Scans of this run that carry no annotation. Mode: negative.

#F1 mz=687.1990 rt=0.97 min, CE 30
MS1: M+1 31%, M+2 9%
- [561.2510,100]
- [687.2051,49]
- [80.9178,14]
- [563.2555,11]
- [78.9182,9]
- [605.2786,2]
- [562.2469,1]
- [561.3063,1]

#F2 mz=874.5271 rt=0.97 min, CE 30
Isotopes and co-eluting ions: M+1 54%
- [780.5935,100]
- [778.5796,22]
- [874.5356,22]
- [78.9195,5]
- [331.2591,2]

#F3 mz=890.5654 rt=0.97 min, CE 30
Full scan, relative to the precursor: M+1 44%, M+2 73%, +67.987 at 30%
- [890.5694,100]
- [794.5659,17]
- [78.9189,7]
- [80.9178,3]
- [796.6037,3]
- [796.5720,2]
- [780.5979,2]
- [794.5258,2]
- [794.6224,2]
- [778.5602,1]
- [816.5673,1]
- [305.2496,1]

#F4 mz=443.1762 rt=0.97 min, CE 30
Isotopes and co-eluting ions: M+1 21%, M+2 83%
- [78.9191,100]
- [80.9168,15]

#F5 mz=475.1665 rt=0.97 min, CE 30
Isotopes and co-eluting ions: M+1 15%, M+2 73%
- [78.9192,100]
- [80.9177,21]
- [282.2570,2]
- [415.1891,2]
- [350.2106,1]
- [339.3246,1]
- [278.7134,1]
- [61.9882,1]

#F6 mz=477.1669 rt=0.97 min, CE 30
- [80.9171,100]
- [78.9196,43]
- [417.1933,8]
- [284.2633,6]

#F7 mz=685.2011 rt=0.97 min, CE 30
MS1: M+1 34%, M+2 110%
- [561.2517,100]
- [685.2057,54]
- [78.9187,11]
- [561.3365,1]
- [605.2858,1]

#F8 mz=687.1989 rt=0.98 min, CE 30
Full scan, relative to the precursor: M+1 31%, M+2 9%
- [561.2513,100]
- [687.2024,51]
- [80.9172,9]
- [78.9191,8]
- [563.2471,7]
- [605.2758,2]

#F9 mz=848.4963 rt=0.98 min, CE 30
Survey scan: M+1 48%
- [752.5626,100]
- [754.5770,25]
- [848.5079,17]
- [303.2314,4]
- [80.9178,2]
- [752.6625,2]
- [78.9190,1]
- [750.1856,1]

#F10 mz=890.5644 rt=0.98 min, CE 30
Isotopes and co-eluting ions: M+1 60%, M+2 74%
- [890.5702,100]
- [794.5775,17]
- [796.5831,9]
- [78.9188,6]
- [752.5623,5]
- [80.9163,4]
- [848.5056,4]
- [794.5312,2]
- [303.2415,1]
- [796.5398,1]
- [816.5679,1]
- [754.5930,1]
- [796.6180,1]
- [887.7356,1]
- [466.3223,1]

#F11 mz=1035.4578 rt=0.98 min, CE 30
- [1035.4695,100]
- [78.9192,12]
- [939.3746,4]
- [890.5413,4]
- [1032.1516,1]
- [890.5024,1]

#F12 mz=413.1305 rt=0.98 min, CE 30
- [78.9190,100]
- [325.2025,19]
- [293.1736,13]
- [321.2399,7]
- [80.9168,5]
- [241.1806,4]
- [345.2346,3]
- [255.1629,3]
- [211.1351,3]
- [335.2706,2]
- [345.2476,2]
- [249.1864,2]
- [281.2169,2]
- [363.2457,2]
- [345.2693,2]
- [239.1654,2]
- [317.2417,2]
- [283.2261,1]
- [265.1803,1]
- [333.2464,1]
- [169.1233,1]
- [245.1902,1]
- [379.2882,1]
- [167.1454,1]
- [292.1751,1]
- [191.1055,1]

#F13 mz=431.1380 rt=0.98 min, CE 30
- [78.9198,100]
- [80.9171,36]
- [226.0370,2]
- [59.0151,2]

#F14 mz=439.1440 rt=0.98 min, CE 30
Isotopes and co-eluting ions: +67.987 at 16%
- [78.9183,100]
- [80.9177,17]
- [61.9881,5]
- [59.0159,2]

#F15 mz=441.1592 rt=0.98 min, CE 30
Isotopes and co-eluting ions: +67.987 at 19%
- [78.9200,100]
- [80.9160,81]
- [215.1801,4]
- [78.6756,2]

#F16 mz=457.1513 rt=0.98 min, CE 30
- [78.9192,100]
- [80.9173,38]
- [262.7543,4]
- [127.0593,2]
- [59.0148,1]

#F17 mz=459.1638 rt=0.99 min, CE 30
- [80.9175,100]
- [78.9199,23]
- [357.1673,5]
- [399.1950,4]
- [221.1181,3]
- [127.0604,2]
- [126.0600,2]

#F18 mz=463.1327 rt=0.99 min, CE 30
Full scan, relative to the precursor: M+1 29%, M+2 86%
- [78.9189,100]
- [80.9174,38]
- [182.0455,4]
- [160.8461,2]
- [138.0559,2]

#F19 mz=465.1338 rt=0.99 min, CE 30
- [78.9192,100]
- [80.9168,89]
- [319.2168,4]
- [332.1585,4]

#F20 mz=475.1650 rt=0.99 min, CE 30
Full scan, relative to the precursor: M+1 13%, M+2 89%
- [78.9188,100]
- [80.9169,32]
- [339.3291,3]
- [158.8448,1]

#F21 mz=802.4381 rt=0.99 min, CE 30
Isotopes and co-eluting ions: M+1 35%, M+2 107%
- [722.5168,100]
- [728.5577,13]
- [720.5020,13]
- [303.2348,5]
- [728.5828,4]
- [752.5521,4]
- [784.5481,2]
- [279.2373,2]
- [436.2766,2]
- [752.5936,1]
- [301.2089,1]

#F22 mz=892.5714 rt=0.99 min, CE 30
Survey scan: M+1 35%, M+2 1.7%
- [892.5748,100]
- [80.9170,11]
- [818.5501,5]
- [796.5820,5]
- [796.5448,2]
- [728.5812,2]
- [78.9198,2]
- [798.6116,1]
- [796.4865,1]
- [716.5219,1]

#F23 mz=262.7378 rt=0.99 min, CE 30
- [80.9184,100]
- [78.9201,67]
- [59.0156,8]

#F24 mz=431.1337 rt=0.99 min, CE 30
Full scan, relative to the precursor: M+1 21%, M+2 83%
- [78.9190,100]
- [80.9171,49]
- [226.0470,7]
- [59.0154,1]

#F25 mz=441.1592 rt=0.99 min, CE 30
- [78.9190,100]
- [80.9171,67]
- [359.2258,2]

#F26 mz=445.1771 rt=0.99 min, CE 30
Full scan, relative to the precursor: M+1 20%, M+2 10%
- [80.9171,100]
- [78.9186,11]
- [345.2415,1]

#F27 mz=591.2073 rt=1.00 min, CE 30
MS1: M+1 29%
- [78.9194,100]
- [80.9172,90]
- [564.3093,2]

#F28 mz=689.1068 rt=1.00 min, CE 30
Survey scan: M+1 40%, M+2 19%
- [80.9176,100]
- [563.2568,33]
- [78.9200,23]
- [607.2891,4]
- [565.2314,4]
- [562.2593,4]

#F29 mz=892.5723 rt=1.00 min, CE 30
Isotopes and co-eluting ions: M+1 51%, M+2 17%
- [892.5780,100]
- [80.9178,11]
- [796.5834,7]
- [798.5933,3]
- [818.5505,2]
- [796.5460,2]
- [810.6364,2]
- [798.6171,2]
- [818.5766,2]
- [832.4847,1]
- [798.5318,1]
- [716.5354,1]
- [778.4985,1]

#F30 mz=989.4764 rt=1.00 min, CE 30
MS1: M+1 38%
- [989.4824,100]
- [78.9193,9]
- [892.5983,7]
- [673.3430,6]
- [929.5426,5]
- [671.3314,4]
- [80.9180,4]
- [929.5098,3]
- [397.1307,3]
- [813.5930,3]
- [597.7220,2]
- [397.1511,2]
- [673.3658,2]
- [655.3117,2]
- [929.5590,2]
- [907.4716,1]
- [895.5771,1]
- [673.3140,1]
- [273.1924,1]
- [895.6212,1]
- [892.5245,1]

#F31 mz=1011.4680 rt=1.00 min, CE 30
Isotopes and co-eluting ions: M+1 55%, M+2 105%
- [1011.4711,100]
- [78.9190,13]
- [80.9152,1]
- [917.3990,1]
- [915.4378,1]

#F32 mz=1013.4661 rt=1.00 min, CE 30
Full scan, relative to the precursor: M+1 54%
- [1013.4749,100]
- [80.9165,13]
- [78.9197,3]
- [1011.4692,1]

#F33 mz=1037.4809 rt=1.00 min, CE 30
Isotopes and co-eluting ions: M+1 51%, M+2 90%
- [1037.4882,100]
- [78.9193,11]
- [80.9173,2]
- [1013.4742,2]

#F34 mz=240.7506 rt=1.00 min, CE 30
- [80.9186,100]
- [78.9201,66]

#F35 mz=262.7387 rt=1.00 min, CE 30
- [262.7409,100]
- [78.9200,39]
- [80.9168,33]

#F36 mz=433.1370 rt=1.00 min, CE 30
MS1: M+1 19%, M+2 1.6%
- [80.9173,100]
- [78.9191,13]
- [297.2830,2]
- [158.8555,2]
- [226.0439,1]

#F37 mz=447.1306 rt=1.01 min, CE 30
- [80.9169,100]
- [78.9192,63]
- [311.2950,28]
- [343.1618,9]
- [223.0706,8]
- [152.9965,7]
- [179.0378,5]
- [137.0558,5]
- [182.8255,4]
- [338.0207,3]
- [96.9643,2]
- [61.9901,1]

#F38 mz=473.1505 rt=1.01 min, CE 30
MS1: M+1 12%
- [78.9187,100]
- [80.9173,16]
- [337.3045,6]

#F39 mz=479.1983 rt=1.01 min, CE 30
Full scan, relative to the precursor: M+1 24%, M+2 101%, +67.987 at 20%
- [78.9192,100]
- [80.9174,16]
- [347.2581,5]
- [262.7362,2]
- [278.7159,1]

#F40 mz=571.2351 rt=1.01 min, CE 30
- [275.2019,100]
- [253.0941,24]
- [80.9168,6]
- [78.9185,5]
- [254.0905,2]
- [255.0865,1]
- [59.0135,1]
- [231.2167,1]

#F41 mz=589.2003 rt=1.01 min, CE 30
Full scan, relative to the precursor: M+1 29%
- [78.9190,100]

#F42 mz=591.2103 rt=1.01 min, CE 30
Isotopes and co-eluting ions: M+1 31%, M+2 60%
- [78.9190,100]
- [80.9171,86]

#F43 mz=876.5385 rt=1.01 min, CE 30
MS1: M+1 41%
- [780.5953,100]
- [876.5457,75]
- [782.6018,17]
- [78.9199,6]
- [80.9181,5]
- [303.2348,2]
- [782.5140,2]
- [709.5263,2]
- [766.5440,1]
- [331.2584,1]

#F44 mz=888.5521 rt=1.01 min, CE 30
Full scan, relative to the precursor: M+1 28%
- [888.5576,100]
- [794.5724,58]
- [792.5606,28]
- [78.9195,10]
- [876.5185,9]
- [780.6060,6]
- [794.6289,4]
- [780.5561,4]
- [331.2623,4]
- [814.5900,3]
- [792.6060,3]
- [782.6000,3]
- [752.5632,3]
- [828.6124,2]

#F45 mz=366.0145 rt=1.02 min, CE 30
- [348.2633,100]
- [78.9193,8]
- [330.2470,6]
- [304.2716,3]
- [347.2598,2]
- [80.9178,2]
- [260.2161,1]

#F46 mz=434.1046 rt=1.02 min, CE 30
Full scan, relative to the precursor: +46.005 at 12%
- [80.9170,100]
- [78.9188,50]
- [160.8429,32]
- [239.0719,4]

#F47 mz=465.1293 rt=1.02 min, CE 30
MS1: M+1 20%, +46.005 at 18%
- [80.9168,100]
- [78.9189,15]
- [383.2044,1]

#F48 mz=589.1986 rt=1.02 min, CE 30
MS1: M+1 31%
- [78.9192,100]
- [80.9207,1]

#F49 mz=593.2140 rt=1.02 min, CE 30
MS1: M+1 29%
- [80.9170,100]
- [78.9183,8]

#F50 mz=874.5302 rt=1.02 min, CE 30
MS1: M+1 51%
- [780.5925,100]
- [874.5300,31]
- [778.5809,30]
- [78.9194,2]
- [780.7022,1]
- [303.2317,1]

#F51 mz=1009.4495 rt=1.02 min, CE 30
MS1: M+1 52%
- [1009.4550,100]
- [78.9186,25]
- [874.5283,9]
- [780.6069,7]
- [780.5858,6]
- [301.2117,5]
- [1006.2062,4]
- [874.5658,4]
- [778.5822,3]
- [811.5889,1]

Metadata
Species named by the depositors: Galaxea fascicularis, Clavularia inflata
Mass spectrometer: ABI Sciex 6600 TripleTOF
Study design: Two symbiotic corals, the stony coral Galaxea fascicularis and the soft coral Clavularia inflata, were exposed to acute heat stress (33 °C for 72 h) or kept at 27 °C. Whole holobiont metabolomes were compared to identify lineage-specific thermal responses.
Time: 72 h
Treatment: heat stress (33 °C)
Method: HILIC, negative mode
Material: whole coral holobiont
This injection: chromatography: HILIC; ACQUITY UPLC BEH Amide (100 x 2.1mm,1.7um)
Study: Lineage-Specific Thermal Tolerance Mechanisms in Stony and Soft Corals: Insights from Photophysiology and Metabolomics
Repository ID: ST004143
